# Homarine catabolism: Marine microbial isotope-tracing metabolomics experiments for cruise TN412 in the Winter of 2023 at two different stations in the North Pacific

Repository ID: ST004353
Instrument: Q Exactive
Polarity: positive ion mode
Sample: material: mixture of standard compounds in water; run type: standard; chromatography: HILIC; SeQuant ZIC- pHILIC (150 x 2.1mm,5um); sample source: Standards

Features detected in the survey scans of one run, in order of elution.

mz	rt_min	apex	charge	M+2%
220.920	12.66	3.2e4	-	-
128.954	12.66	2.7e4	-	-
179.997	12.67	4.2e4	-	-
382.130	12.67	3.1e4	-	-
396.970	12.67	3.1e4	-	-
239.964	12.67	3.0e4	-	-
67.042	12.67	2.7e4	-	-
80.980	12.67	2.6e4	-	-
176.093	12.69	2.6e4	-	-
60.058	12.70	5.6e4	-	-
305.044	12.70	3.2e4	-	-
165.064	12.70	2.5e4	-	-
246.020	12.70	2.4e4	-	-
116.071	12.72	2.3e5	1	-
241.050	12.72	4.9e4	-	-
341.053	12.72	2.9e4	-	-
266.099	12.72	2.6e4	-	-
225.072	12.73	2.2e5	1	15
95.050	12.73	1.1e5	-	-
184.058	12.73	4.2e4	-	-
306.078	12.73	4.1e4	-	-
112.051	12.73	4.0e4	-	-
333.064	12.73	3.7e4	-	-
192.954	12.73	2.7e4	-	-
340.349	12.73	2.5e4	-	-
247.054	12.75	6.2e4	-	-
94.546	12.76	7.7e4	-	-
140.004	12.78	1.7e5	-	-
664.117	12.78	1.7e5	1	-
332.562	12.78	1.6e5	-	-
196.961	12.81	2.8e4	-	-
248.026	12.83	4.3e4	-	-
168.044	12.84	4.4e4	-	-
343.547	12.84	3.3e4	-	-
163.033	12.84	2.8e4	-	-
343.296	12.84	2.7e4	-	-
340.083	12.84	2.7e4	-	-
112.051	12.86	3.1e4	-	-
313.176	12.86	2.5e4	-	-
118.035	12.87	8.1e4	-	-
